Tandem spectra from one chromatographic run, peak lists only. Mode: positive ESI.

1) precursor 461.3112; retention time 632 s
low (below 10%): m/z 401.274, 229.119, 191.111, 177.090, 164.084, 163.111, 149.096, 137.096, 135.084, 109.101, 93.070
mid (10-30%): m/z 205.123, 166.095
high (above 30% of base peak): m/z 165.092

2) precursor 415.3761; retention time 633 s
low (below 10%): m/z 255.212, 192.113, 176.083, 173.098, 165.089, 161.133, 147.116, 123.079
mid (10-30%): m/z 273.222, 205.122, 177.093, 152.079
high (above 30% of base peak): m/z 191.108, 151.075

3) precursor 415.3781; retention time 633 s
low (below 10%): m/z 273.220, 255.211, 205.122, 192.112, 176.083, 165.090, 163.109, 161.133, 152.079, 145.101, 123.079
mid (10-30%): m/z 177.090
high (above 30% of base peak): m/z 191.107, 151.075

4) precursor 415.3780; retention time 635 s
low (below 10%): m/z 273.220, 255.211, 205.123, 192.110, 177.091, 176.084, 173.096, 165.090, 163.110, 135.080, 123.080
mid (10-30%): m/z 152.079
high (above 30% of base peak): m/z 191.107, 151.075

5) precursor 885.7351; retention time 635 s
low (below 10%): m/z 602.395, 456.347, 454.222, 453.335, 305.280, 172.054
high (above 30% of base peak): m/z 455.345, 454.342

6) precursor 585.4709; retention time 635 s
mid (10-30%): m/z 211.148, 183.114, 157.102, 147.116, 131.084
high (above 30% of base peak): m/z 175.151, 173.132, 171.118, 159.115, 145.101, 135.116, 133.100, 119.084, 109.100

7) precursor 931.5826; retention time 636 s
low (below 10%): m/z 770.485, 655.320, 530.277, 519.294, 454.347, 413.346, 405.143, 110.108
mid (10-30%): m/z 769.490, 682.342, 654.316, 347.094
high (above 30% of base peak): m/z 681.350, 653.311

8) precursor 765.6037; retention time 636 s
low (below 10%): m/z 730.549, 339.266, 310.260, 245.154, 221.155, 215.179
mid (10-30%): m/z 729.544, 373.276, 358.282, 356.266, 337.253, 309.258
high (above 30% of base peak): m/z 357.279, 355.263

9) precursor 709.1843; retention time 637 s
high (above 30% of base peak): m/z 707.488, 706.537, 706.498, 705.513, 599.508, 595.467, 573.492, 355.072, 325.124, 301.052, 225.040, 223.109, 189.164, 134.981

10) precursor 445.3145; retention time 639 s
mid (10-30%): m/z 205.121, 191.103, 184.886, 167.148, 161.134, 137.094, 129.067, 121.064, 119.090
high (above 30% of base peak): m/z 386.274, 385.274, 166.094, 165.092, 164.084

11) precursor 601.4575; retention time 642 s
mid (10-30%): m/z 340.239, 287.200, 247.172, 222.154, 197.133, 185.134, 181.119, 171.117, 163.113, 159.115, 157.101
high (above 30% of base peak): m/z 221.152, 203.142, 165.092

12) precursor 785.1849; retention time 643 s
low (below 10%): m/z 605.532, 506.482, 339.271, 175.110, 125.002
mid (10-30%): m/z 464.290, 335.250, 312.287
high (above 30% of base peak): m/z 525.504, 524.504, 184.074

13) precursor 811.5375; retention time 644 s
mid (10-30%): m/z 809.530, 808.520, 520.294, 383.324, 335.265, 203.145, 201.164
high (above 30% of base peak): m/z 773.601, 533.273, 519.291, 399.325, 357.279, 315.193, 184.074

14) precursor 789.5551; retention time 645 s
low (below 10%): m/z 276.204, 184.073, 147.117, 145.101, 133.101
mid (10-30%): m/z 610.457, 407.313, 349.238, 336.262, 220.178
high (above 30% of base peak): m/z 609.452, 335.259, 275.200, 219.175

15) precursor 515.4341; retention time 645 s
low (below 10%): m/z 513.516, 355.257, 256.267, 211.096, 187.147, 184.885, 165.137, 137.097, 109.105
mid (10-30%): m/z 283.263
high (above 30% of base peak): m/z 165.091

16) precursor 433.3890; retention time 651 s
low (below 10%): m/z 205.123, 192.108, 177.090, 153.082, 150.067, 135.079, 123.078, 95.086
mid (10-30%): m/z 191.107, 152.078
high (above 30% of base peak): m/z 151.075

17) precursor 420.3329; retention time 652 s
low (below 10%): m/z 403.299, 276.164, 234.118, 223.031, 206.083, 154.051, 152.080, 138.055, 137.045, 110.058, 109.100
mid (10-30%): m/z 402.303, 108.045
high (above 30% of base peak): m/z 136.039

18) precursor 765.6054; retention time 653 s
mid (10-30%): m/z 405.296, 392.286, 374.274, 358.287, 356.268, 337.264, 310.260, 215.179, 194.998
high (above 30% of base peak): m/z 391.284, 373.273, 357.278, 355.265, 309.257

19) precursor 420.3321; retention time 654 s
low (below 10%): m/z 403.311, 376.322, 267.266, 234.112, 220.099, 164.036, 138.054, 137.043, 95.086
mid (10-30%): m/z 402.300, 154.050, 110.059, 108.043
high (above 30% of base peak): m/z 136.039

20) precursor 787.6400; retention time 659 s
low (below 10%): m/z 672.508, 526.511, 525.500, 362.298, 275.200, 164.916, 159.105, 125.019, 104.107
mid (10-30%): m/z 524.502, 406.304, 313.276, 184.072
high (above 30% of base peak): m/z 405.299

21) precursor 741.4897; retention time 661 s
low (below 10%): m/z 631.468, 493.256, 469.282, 337.242, 203.052, 185.050
mid (10-30%): m/z 630.443, 629.439, 492.272, 423.318, 307.229, 306.280, 184.072
high (above 30% of base peak): m/z 491.263

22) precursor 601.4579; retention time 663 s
mid (10-30%): m/z 440.287, 352.238, 340.237, 286.193, 247.169, 181.122, 171.117, 163.110, 159.116, 151.076, 145.103
high (above 30% of base peak): m/z 221.153, 203.146, 165.091

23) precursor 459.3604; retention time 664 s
low (below 10%): m/z 431.347, 238.105, 222.076, 154.012, 144.080, 117.948
mid (10-30%): m/z 237.103, 225.096
high (above 30% of base peak): m/z 224.094

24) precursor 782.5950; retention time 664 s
low (below 10%): m/z 464.208, 321.272, 289.178, 215.181, 163.148, 147.113, 81.070
mid (10-30%): m/z 524.501, 313.273, 208.063
high (above 30% of base peak): m/z 465.288, 464.284, 339.269, 184.074

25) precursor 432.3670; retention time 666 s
low (below 10%): m/z 191.110, 165.095, 161.137, 151.075, 149.060, 102.970, 95.087
mid (10-30%): m/z 166.087, 121.084
high (above 30% of base peak): m/z 120.080

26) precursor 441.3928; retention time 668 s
high (above 30% of base peak): m/z 360.245, 287.238, 269.233, 235.169, 189.165, 187.153, 177.155, 177.088, 173.133, 159.119, 149.131, 137.126, 133.101, 121.104

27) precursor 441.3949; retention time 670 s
high (above 30% of base peak): m/z 423.362, 287.237, 235.173, 234.194, 233.188, 215.179, 189.164, 177.161, 175.151, 149.132, 149.094, 147.118, 123.117, 121.099

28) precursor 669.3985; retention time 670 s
low (below 10%): m/z 623.032, 622.031, 497.474, 496.475, 364.094, 346.084, 320.045, 319.020, 288.026, 98.059
mid (10-30%): m/z 318.052, 307.276, 286.028
high (above 30% of base peak): m/z 306.279

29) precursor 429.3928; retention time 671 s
low (below 10%): m/z 205.121, 191.109, 189.159, 187.113, 177.089, 175.112, 163.075, 162.139, 121.101, 109.100
mid (10-30%): m/z 166.094, 151.075, 137.097
high (above 30% of base peak): m/z 165.091

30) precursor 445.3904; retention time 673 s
low (below 10%): m/z 429.371, 231.139, 203.106, 191.107, 177.090, 166.096, 163.112, 149.097, 137.093, 136.087
mid (10-30%): m/z 205.122, 164.083
high (above 30% of base peak): m/z 428.365, 165.091

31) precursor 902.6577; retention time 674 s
low (below 10%): m/z 884.595, 866.594, 848.584, 511.319, 510.317, 494.324, 358.279, 357.277, 340.273, 321.260, 215.182
mid (10-30%): m/z 339.269
high (above 30% of base peak): m/z 493.315, 492.311

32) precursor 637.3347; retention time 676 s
low (below 10%): m/z 578.283, 550.291, 504.248, 485.233, 473.233, 459.218
mid (10-30%): m/z 620.299, 588.278, 587.266, 561.281, 559.217
high (above 30% of base peak): m/z 619.294, 560.273, 559.271

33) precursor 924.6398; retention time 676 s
mid (10-30%): m/z 923.005, 533.303, 468.355, 199.147, 185.076
high (above 30% of base peak): m/z 922.006, 532.306

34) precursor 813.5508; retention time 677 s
low (below 10%): m/z 536.290, 462.201, 318.209, 243.081, 185.077, 180.103, 167.143, 135.119, 134.101, 121.105
mid (10-30%): m/z 535.294, 520.313
high (above 30% of base peak): m/z 519.290, 184.074

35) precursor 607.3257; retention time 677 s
low (below 10%): m/z 605.399, 579.259, 577.284, 575.249, 533.248, 520.263, 506.212, 495.422, 433.250, 143.091
mid (10-30%): m/z 461.232, 460.227
high (above 30% of base peak): m/z 548.273, 547.271

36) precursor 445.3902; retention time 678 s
low (below 10%): m/z 219.139, 206.126, 189.090, 163.112, 149.100, 136.084
mid (10-30%): m/z 428.366, 231.138, 203.108, 191.106, 166.095
high (above 30% of base peak): m/z 205.123, 165.091, 164.082

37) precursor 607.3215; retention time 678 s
low (below 10%): m/z 579.290, 578.263, 575.267, 549.274, 505.226, 473.237, 462.233, 460.226, 459.216, 447.225, 431.182
mid (10-30%): m/z 461.235
high (above 30% of base peak): m/z 548.273, 547.271

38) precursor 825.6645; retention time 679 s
low (below 10%): m/z 437.193, 425.311, 423.247, 416.333, 399.318, 379.297, 289.219, 287.196, 241.201
mid (10-30%): m/z 424.312, 398.314, 357.280
high (above 30% of base peak): m/z 423.308, 397.311

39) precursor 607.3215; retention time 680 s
low (below 10%): m/z 579.295, 578.252, 575.264, 549.278, 519.240, 505.224, 473.233, 462.237, 459.220, 447.218
mid (10-30%): m/z 461.232, 460.225
high (above 30% of base peak): m/z 548.274, 547.271

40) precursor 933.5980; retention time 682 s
high (above 30% of base peak): m/z 771.488, 681.347, 655.340, 630.282, 629.267, 590.493, 589.484, 574.466, 493.286, 429.168, 352.257, 351.253, 313.267, 179.146

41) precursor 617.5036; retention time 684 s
mid (10-30%): m/z 455.992, 413.974, 393.965, 339.252, 336.222, 289.940, 199.024
high (above 30% of base peak): m/z 615.460, 558.024, 540.008, 477.995, 475.999, 337.234, 335.220

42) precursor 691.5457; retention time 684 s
mid (10-30%): m/z 689.369, 417.365, 410.266, 383.177, 360.246, 353.223, 351.174, 213.128, 195.006, 184.071, 161.095
high (above 30% of base peak): m/z 689.486, 522.535, 409.258

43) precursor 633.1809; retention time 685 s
mid (10-30%): m/z 300.061, 286.010, 285.010, 227.042, 224.064
high (above 30% of base peak): m/z 358.066, 357.070, 356.072, 355.069, 301.062, 299.062, 287.010, 225.045, 223.065

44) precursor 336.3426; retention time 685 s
mid (10-30%): m/z 263.232, 212.238, 196.169, 142.119, 140.108, 126.092, 121.100, 109.100, 97.100, 86.061
high (above 30% of base peak): m/z 280.265, 168.143, 154.122, 98.062

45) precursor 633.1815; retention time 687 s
high (above 30% of base peak): m/z 361.028, 358.070, 357.069, 356.073, 355.071, 301.062, 300.065, 299.064, 287.009, 285.010, 227.043, 225.049, 224.066, 223.066

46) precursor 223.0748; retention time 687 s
mid (10-30%): m/z 214.990, 210.007, 208.030, 196.976, 192.998, 192.000, 171.035, 171.016, 155.978
high (above 30% of base peak): m/z 211.010, 209.014, 207.032, 191.001, 169.036

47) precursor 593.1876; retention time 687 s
mid (10-30%): m/z 418.998, 357.068, 356.067, 303.023, 281.051, 267.001, 240.096, 221.084
high (above 30% of base peak): m/z 355.072, 299.063, 286.009, 285.010, 239.095, 167.055

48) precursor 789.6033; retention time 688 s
low (below 10%): m/z 341.147
mid (10-30%): m/z 433.293, 398.279, 358.282, 337.275, 219.169
high (above 30% of base peak): m/z 416.286, 415.284, 397.277, 357.276, 184.075

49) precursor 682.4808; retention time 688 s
mid (10-30%): m/z 528.392
high (above 30% of base peak): m/z 538.515, 527.390, 423.366, 405.352, 217.195, 215.182, 203.179, 201.162, 189.163, 187.149, 138.054, 120.043, 109.102

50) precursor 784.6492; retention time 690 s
low (below 10%): m/z 714.541, 359.280, 339.264, 321.261, 313.275, 215.184, 215.167, 187.155, 185.076, 181.117, 135.115
mid (10-30%): m/z 358.282
high (above 30% of base peak): m/z 357.279, 184.072

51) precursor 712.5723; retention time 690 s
low (below 10%): m/z 710.506, 532.476, 516.475, 249.249, 248.232, 243.947, 243.209, 187.146, 133.093
mid (10-30%): m/z 514.465, 278.248, 231.209
high (above 30% of base peak): m/z 261.244, 260.237

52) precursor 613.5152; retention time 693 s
mid (10-30%): m/z 595.469, 337.273, 259.205, 187.149, 175.150, 163.145, 161.132, 149.132, 119.087, 109.100
high (above 30% of base peak): m/z 335.258, 261.223, 173.133, 135.117

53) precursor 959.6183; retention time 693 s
low (below 10%): m/z 798.524, 683.350, 681.194, 520.295, 519.284, 405.138, 347.089, 336.278, 192.159, 177.125
mid (10-30%): m/z 797.527
high (above 30% of base peak): m/z 682.348, 681.349

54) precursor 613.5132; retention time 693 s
mid (10-30%): m/z 121.100
high (above 30% of base peak): m/z 595.476, 337.273, 335.259, 261.223, 259.206, 173.131, 161.132, 159.116, 149.132, 147.117, 145.100, 135.116, 109.101

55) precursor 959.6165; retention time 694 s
low (below 10%): m/z 683.348, 347.094, 336.263, 335.258
mid (10-30%): m/z 797.512
high (above 30% of base peak): m/z 682.348, 681.346

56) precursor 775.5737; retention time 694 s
low (below 10%): m/z 614.483, 147.117
mid (10-30%): m/z 613.481, 369.243, 337.271, 336.261, 333.242, 261.223, 259.206, 159.118, 135.117, 121.101, 109.100
high (above 30% of base peak): m/z 335.259

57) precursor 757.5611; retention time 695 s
low (below 10%): m/z 629.439, 595.475, 341.245, 315.233, 301.214
mid (10-30%): m/z 369.245, 261.222, 173.132, 149.132, 135.118, 109.101, 93.073
high (above 30% of base peak): m/z 335.259, 184.072

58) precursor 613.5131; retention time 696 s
high (above 30% of base peak): m/z 595.472, 337.275, 335.258, 261.221, 259.206, 173.132, 159.117, 149.132, 147.117, 145.101, 135.116, 133.101, 121.101, 109.101

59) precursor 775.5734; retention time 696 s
low (below 10%): m/z 369.242, 187.146, 173.133, 159.116, 149.133, 145.101, 119.085
mid (10-30%): m/z 613.484, 336.262, 261.222, 147.116, 135.118, 109.101
high (above 30% of base peak): m/z 335.258

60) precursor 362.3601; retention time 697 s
mid (10-30%): m/z 140.109, 123.081, 110.059, 96.045
high (above 30% of base peak): m/z 289.259, 168.139, 154.120, 135.114, 135.081, 131.087, 121.098, 109.101, 93.068, 81.067

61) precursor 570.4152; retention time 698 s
low (below 10%): m/z 515.328, 503.328, 313.334, 311.300, 284.293, 251.113, 164.923, 107.086
mid (10-30%): m/z 502.324, 196.066, 194.050
high (above 30% of base peak): m/z 514.320, 250.113, 182.049

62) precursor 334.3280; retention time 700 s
high (above 30% of base peak): m/z 306.317, 236.877, 220.883, 218.868, 164.106, 154.126, 98.060, 95.081

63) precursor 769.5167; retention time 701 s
mid (10-30%): m/z 767.563, 767.367, 599.429, 491.259, 357.270, 313.271, 277.227, 208.068, 204.086, 191.025, 119.049
high (above 30% of base peak): m/z 767.463, 489.249, 184.075

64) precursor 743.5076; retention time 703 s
mid (10-30%): m/z 725.510, 573.505, 494.276, 492.270, 432.349, 335.259, 307.229, 255.178, 244.092, 185.071, 123.116
high (above 30% of base peak): m/z 493.274, 491.259, 184.073

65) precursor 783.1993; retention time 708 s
low (below 10%): m/z 644.297, 643.314, 486.271, 393.255, 299.065, 185.076, 180.100
high (above 30% of base peak): m/z 184.074

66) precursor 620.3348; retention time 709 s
low (below 10%): m/z 541.008, 461.232, 331.953
mid (10-30%): m/z 593.277, 475.992, 455.988, 415.974, 413.977, 393.970
high (above 30% of base peak): m/z 562.288, 561.284, 558.017, 540.007, 477.989

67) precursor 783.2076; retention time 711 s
low (below 10%): m/z 744.519, 644.292, 643.338, 233.189, 209.153, 185.078, 177.083, 146.982
mid (10-30%): m/z 643.287
high (above 30% of base peak): m/z 184.072

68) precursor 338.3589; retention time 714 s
high (above 30% of base peak): m/z 149.133, 139.112, 135.116, 125.096, 121.101, 114.090, 111.080, 109.101, 107.086, 100.076, 97.101, 97.065, 95.085, 93.070

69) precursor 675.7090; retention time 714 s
low (below 10%): m/z 322.317, 304.308, 198.185, 184.073, 149.132, 135.116, 128.108, 121.101, 111.117, 109.100
mid (10-30%): m/z 339.346, 321.315, 303.305
high (above 30% of base peak): m/z 338.342

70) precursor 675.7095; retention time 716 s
low (below 10%): m/z 322.320, 184.169, 184.073, 163.149, 149.133, 139.111, 135.116, 114.091, 111.117, 97.099
mid (10-30%): m/z 339.346, 303.305
high (above 30% of base peak): m/z 338.341, 321.316

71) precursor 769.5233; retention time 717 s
low (below 10%): m/z 712.580, 493.266, 469.284, 362.308, 335.264, 185.043, 123.116, 97.029
mid (10-30%): m/z 520.297, 492.262, 307.227, 184.073
high (above 30% of base peak): m/z 519.292, 491.263

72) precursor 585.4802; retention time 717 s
high (above 30% of base peak): m/z 567.437, 493.407, 335.258, 307.227, 261.221, 231.174, 215.179, 173.133, 159.116, 149.132, 147.118, 135.118, 133.099, 121.100

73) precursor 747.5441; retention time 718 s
mid (10-30%): m/z 308.233, 261.222, 233.191, 215.180, 189.160, 159.116, 149.132, 145.100, 135.116, 133.101, 121.099
high (above 30% of base peak): m/z 585.451, 335.258, 307.226

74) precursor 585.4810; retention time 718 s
high (above 30% of base peak): m/z 567.440, 493.404, 335.258, 307.227, 261.222, 215.180, 173.133, 159.117, 147.117, 145.101, 135.116, 133.101, 121.101, 109.101

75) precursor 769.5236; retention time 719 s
low (below 10%): m/z 521.296, 493.267, 469.281, 335.257, 307.228, 243.086, 203.052, 185.042
mid (10-30%): m/z 520.296, 492.266
high (above 30% of base peak): m/z 519.293, 491.261

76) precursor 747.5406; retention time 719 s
mid (10-30%): m/z 585.453, 309.242, 308.230, 261.222, 233.189, 215.180, 159.117, 147.116, 145.102, 135.116, 133.101, 121.101
high (above 30% of base peak): m/z 335.257, 307.227

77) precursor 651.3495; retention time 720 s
low (below 10%): m/z 621.291, 591.294, 588.277, 577.279, 573.251, 561.274, 549.287, 473.232, 459.218
mid (10-30%): m/z 620.295, 587.269
high (above 30% of base peak): m/z 619.294, 560.273, 559.269

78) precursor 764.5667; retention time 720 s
low (below 10%): m/z 173.131
mid (10-30%): m/z 568.447, 567.445, 491.258, 336.260, 308.232, 261.223, 233.187, 215.181, 135.117, 121.099
high (above 30% of base peak): m/z 335.260, 307.229, 184.074

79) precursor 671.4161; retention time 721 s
low (below 10%): m/z 669.472, 669.424, 407.131, 366.093, 364.096, 355.261, 346.082, 320.054, 288.031, 287.032
mid (10-30%): m/z 318.053, 309.300, 286.029
high (above 30% of base peak): m/z 308.295

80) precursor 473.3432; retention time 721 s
low (below 10%): m/z 471.335, 418.262, 417.261, 250.081, 136.119
mid (10-30%): m/z 306.135
high (above 30% of base peak): m/z 362.197, 361.193, 305.131, 249.068

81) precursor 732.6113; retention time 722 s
low (below 10%): m/z 278.180, 201.164, 189.128, 161.133, 158.082, 135.118
mid (10-30%): m/z 415.303, 340.271, 321.260, 229.160, 215.180, 184.074
high (above 30% of base peak): m/z 414.300, 339.270

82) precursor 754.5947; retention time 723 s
low (below 10%): m/z 737.561, 736.540, 454.280, 185.079, 184.045, 173.145, 91.052
mid (10-30%): m/z 625.459, 342.279, 311.257, 149.131, 86.091
high (above 30% of base peak): m/z 184.075

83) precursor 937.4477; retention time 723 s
low (below 10%): m/z 935.215, 935.170, 934.171, 771.483, 681.352, 657.374, 520.303, 297.150, 206.151
mid (10-30%): m/z 658.343, 491.258
high (above 30% of base peak): m/z 935.570, 770.482, 769.490

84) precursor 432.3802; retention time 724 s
low (below 10%): m/z 295.301, 217.120, 205.121, 177.088, 176.083, 165.090, 153.085, 135.081
mid (10-30%): m/z 192.109, 189.093, 164.083, 152.083, 151.074
high (above 30% of base peak): m/z 191.107

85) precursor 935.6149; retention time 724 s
low (below 10%): m/z 657.270, 492.257, 337.124, 99.043
mid (10-30%): m/z 773.508, 770.496, 681.362, 658.344
high (above 30% of base peak): m/z 769.484, 657.351

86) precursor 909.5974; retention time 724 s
mid (10-30%): m/z 660.392, 654.310, 491.249, 184.078
high (above 30% of base peak): m/z 770.493, 769.487, 747.502, 659.358, 653.307

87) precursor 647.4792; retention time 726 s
low (below 10%): m/z 349.226, 175.147, 157.105, 119.082
mid (10-30%): m/z 645.487, 519.408, 392.218, 336.190, 313.273, 131.085
high (above 30% of base peak): m/z 391.206, 335.183

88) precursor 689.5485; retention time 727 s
high (above 30% of base peak): m/z 574.498, 517.409, 510.483, 294.242, 277.217, 261.223, 251.033, 195.004, 114.090

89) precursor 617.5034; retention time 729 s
mid (10-30%): m/z 615.445, 561.286, 558.013, 475.997, 455.990, 415.980, 413.970, 393.969, 337.233, 336.222
high (above 30% of base peak): m/z 540.006, 477.987, 339.248, 335.220

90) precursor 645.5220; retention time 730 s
high (above 30% of base peak): m/z 366.163, 175.130, 161.131, 147.118, 107.086, 107.051

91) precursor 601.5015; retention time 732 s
high (above 30% of base peak): m/z 599.455, 203.167, 157.099

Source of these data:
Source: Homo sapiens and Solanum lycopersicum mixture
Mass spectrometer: maXis
Serum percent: 25
Extract: 70/30 methanol/water, SPE Oasis HLB
Material: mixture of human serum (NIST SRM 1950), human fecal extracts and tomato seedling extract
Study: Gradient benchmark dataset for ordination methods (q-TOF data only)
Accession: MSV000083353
